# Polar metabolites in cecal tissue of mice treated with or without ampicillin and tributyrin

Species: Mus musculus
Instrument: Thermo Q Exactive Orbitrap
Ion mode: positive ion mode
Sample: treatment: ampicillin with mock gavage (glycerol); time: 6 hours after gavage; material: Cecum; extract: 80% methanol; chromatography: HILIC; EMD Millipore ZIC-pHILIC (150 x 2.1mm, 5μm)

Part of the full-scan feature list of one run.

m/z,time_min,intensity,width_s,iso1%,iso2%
105.066,11.78,6.1e4,16,-,-
146.092,11.78,5.2e4,10,-,-
305.134,11.78,4.4e4,8,-,-
189.087,11.82,3.0e5,21,-,-
146.165,11.82,2.8e5,68,-,-
150.112,11.82,1.5e5,97,-,-
253.122,11.82,1.1e5,37,-,-
84.081,11.82,8.5e4,80,-,-
156.065,11.82,7.7e4,21,-,-
113.071,11.82,6.8e4,70,-,-
86.071,11.82,5.0e4,39,-,-
288.122,11.82,4.3e4,12,-,-
126.091,11.82,4.3e4,14,-,-
196.097,11.82,4.2e4,10,-,-
172.116,11.85,1.5e5,78,-,-
137.046,11.85,1.4e5,70,-,-
123.078,11.85,9.0e4,14,-,-
62.060,11.85,7.2e4,33,-,-
106.050,11.85,7.1e4,16,-,-
138.055,11.85,4.2e4,17,-,-
140.082,11.88,6.8e4,70,-,-
160.901,11.88,4.7e4,17,-,-
192.123,11.91,9.3e4,18,-,-
203.015,11.91,8.1e4,21,-,-
195.123,11.91,7.9e4,72,-,-
219.134,11.91,7.8e4,16,-,-
109.101,11.91,5.0e4,35,-,-
83.085,11.91,4.7e4,62,-,-
191.055,11.94,6.9e4,10,-,-
144.982,11.98,4.9e5,105,-,-
129.066,11.98,4.6e5,19,5,-
205.004,11.98,2.1e5,17,-,-
202.180,11.98,2.0e5,106,-,-
206.102,11.98,2.0e5,19,-,-
189.030,11.98,1.4e5,16,-,-
114.055,11.98,1.1e5,29,-,-
155.107,11.98,1.0e5,33,-,-
115.123,11.98,6.5e4,39,-,-
270.112,11.98,6.2e4,14,-,-
260.074,11.98,5.9e4,12,-,-
170.970,11.98,4.7e4,10,-,-
188.092,11.98,4.5e4,16,-,-
227.114,11.98,4.4e4,17,-,-
126.066,11.98,4.4e4,27,-,-
126.077,11.98,4.1e4,25,-,-
163.133,12.01,2.3e5,79,-,-
156.102,12.01,1.1e5,72,-,-
232.040,12.01,7.8e4,31,-,-
158.081,12.01,6.3e4,66,-,-
115.086,12.01,5.9e4,68,-,-
198.076,12.01,5.3e4,18,-,-
149.117,12.01,4.6e4,10,-,-
186.944,12.01,4.5e4,10,-,-
243.095,12.01,4.4e4,23,-,-
167.093,12.04,4.8e5,27,-,-
114.091,12.04,4.1e5,114,-,-
105.068,12.04,6.8e4,33,-,-
338.341,12.04,6.5e4,27,-,-
269.107,12.04,5.3e4,37,-,-
397.165,12.04,4.7e4,12,-,-
124.059,12.04,4.7e4,19,-,-
91.095,12.04,4.6e4,66,-,-
261.121,12.04,4.5e4,19,-,-
251.124,12.04,4.1e4,14,-,-
131.118,12.07,4.6e5,14,-,-
214.091,12.07,4.5e5,37,9,-
131.081,12.07,3.4e5,17,-,-
221.042,12.07,3.3e5,19,-,-
72.987,12.07,3.0e5,16,-,-
74.060,12.07,2.1e5,68,-,-
218.113,12.07,1.1e5,16,-,-
201.087,12.07,9.8e4,17,-,-
119.083,12.07,9.8e4,19,-,-
209.069,12.07,9.1e4,25,-,-
297.144,12.07,7.8e4,17,-,-
101.115,12.07,7.3e4,39,-,-
213.094,12.07,6.4e4,25,-,-
170.081,12.07,6.3e4,27,-,-
223.107,12.07,6.1e4,17,-,-
176.092,12.07,5.5e4,54,-,-
278.211,12.07,5.4e4,31,-,-
82.065,12.07,5.2e4,19,-,-
246.095,12.07,5.2e4,19,-,-
216.066,12.07,5.1e4,27,-,-
165.076,12.07,4.2e4,10,-,-
161.128,12.07,4.2e4,25,-,-
548.268,12.08,7.6e4,16,23,5
825.173,12.08,7.5e4,23,60,-
194.084,12.11,5.4e5,74,-,-
368.127,12.11,2.5e5,23,22,-
251.054,12.11,2.1e5,31,-,-
191.105,12.11,1.8e5,14,-,-
123.044,12.11,1.6e5,15,-,-
281.106,12.11,1.6e5,10,-,-
226.045,12.11,1.4e5,17,-,-
315.158,12.11,1.2e5,25,-,-
265.131,12.11,8.6e4,14,-,-
214.099,12.11,7.8e4,31,-,-
255.107,12.11,6.8e4,21,-,-
122.084,12.11,5.1e4,12,-,-
91.054,12.11,5.0e4,12,-,-
390.109,12.11,4.4e4,23,-,-
218.223,12.11,4.3e4,12,-,-
447.159,12.11,1.6e5,17,17,4
565.155,12.11,7.0e4,15,32,9
825.424,12.11,6.8e4,23,-,-
174.085,12.14,2.1e5,14,-,-
258.108,12.14,1.5e5,14,-,-
145.100,12.14,1.3e5,14,-,-
278.613,12.14,9.6e4,17,-,-
257.085,12.14,8.8e4,16,-,-
235.080,12.14,8.5e4,25,-,-
236.073,12.14,8.2e4,19,-,-
147.044,12.14,7.4e4,10,-,-
119.049,12.14,6.6e4,15,-,-
126.055,12.14,6.5e4,17,-,-
87.063,12.14,5.9e4,27,-,-
183.078,12.14,4.4e4,12,-,-
463.133,12.15,2.2e5,19,18,7
277.089,12.17,6.0e5,16,11,-
72.987,12.17,3.4e5,6,-,-
244.094,12.17,1.9e5,17,-,-
274.187,12.17,1.4e5,14,-,-
172.119,12.17,8.8e4,12,-,-
193.097,12.17,7.3e4,10,-,-
272.134,12.17,6.8e4,17,-,-
202.107,12.17,5.0e4,27,-,-
97.076,12.17,4.5e4,66,-,-
247.166,12.17,4.4e4,16,-,-
215.139,12.17,4.3e4,31,-,-
556.219,12.18,1.2e5,16,25,4
488.177,12.18,9.0e4,16,15,-
130.097,12.20,5.3e5,10,6,-
138.068,12.20,3.1e5,8,-,-
124.039,12.20,2.5e5,41,-,-
112.087,12.20,2.1e5,41,-,-
102.102,12.20,1.4e5,10,-,-
132.113,12.20,1.1e5,10,-,-
213.123,12.20,1.0e5,12,-,-
242.019,12.20,9.8e4,17,-,-
228.182,12.20,8.4e4,12,-,-
251.061,12.20,7.7e4,31,-,-
101.617,12.20,7.4e4,21,-,-
230.113,12.20,4.8e4,10,-,-
94.065,12.20,4.5e4,17,-,-
73.076,12.20,4.4e4,10,-,-
118.069,12.24,1.6e5,17,-,-
144.048,12.24,8.6e4,66,-,-
285.200,12.24,5.2e4,10,-,-
289.248,12.24,4.2e4,8,-,-
202.228,12.27,5.2e5,16,11,-
300.165,12.27,3.2e5,12,-,-
72.987,12.27,2.4e5,8,-,-
339.264,12.27,8.5e4,12,-,-
116.107,12.27,8.2e4,31,-,-
217.191,12.27,4.9e4,14,-,-
120.069,12.27,4.4e4,16,-,-
284.197,12.30,3.6e5,14,-,-
176.128,12.30,2.0e5,16,-,-
257.153,12.30,1.3e5,14,-,-
258.097,12.30,1.3e5,19,-,-
168.065,12.30,1.3e5,16,-,-
273.043,12.30,4.7e4,31,-,-
122.063,12.30,4.6e4,12,-,-
88.112,12.33,4.0e5,74,-,-
197.103,12.33,1.2e5,21,-,-
76.039,12.33,1.1e5,66,-,-
110.008,12.33,6.6e4,31,-,-
431.202,12.33,6.4e4,12,-,-
119.118,12.33,6.0e4,33,-,-
261.144,12.33,5.1e4,16,-,-
110.060,12.33,4.8e4,68,-,-
157.170,12.33,4.2e4,17,-,-
58.065,12.37,3.8e5,10,-,-
157.061,12.37,1.7e5,16,-,-
278.123,12.37,1.5e5,23,-,-
161.092,12.37,1.2e5,27,-,-
184.071,12.37,7.7e4,17,-,-
169.046,12.37,7.4e4,37,-,-
174.112,12.37,7.3e4,72,-,-
239.149,12.37,5.5e4,21,-,-
193.974,12.37,5.4e4,31,-,-
201.123,12.37,4.6e4,19,-,-
164.092,12.40,2.7e5,14,-,-
178.100,12.40,1.1e5,16,-,-
353.197,12.40,7.5e4,10,-,-
94.929,12.40,7.0e4,41,-,-
148.076,12.40,6.6e4,14,-,-
161.073,12.40,6.4e4,16,-,-
192.123,12.40,6.0e4,16,-,-
289.139,12.40,5.8e4,16,-,-
218.129,12.40,5.2e4,14,-,-
128.107,12.40,4.8e4,64,-,-
152.039,12.40,4.2e4,39,-,-
132.065,12.43,2.7e5,18,-,-
102.055,12.43,1.4e5,72,-,-
214.083,12.43,4.3e4,8,-,-
184.060,12.46,4.1e5,18,9,-
78.956,12.46,1.5e5,39,-,-
204.098,12.46,1.4e5,18,-,-
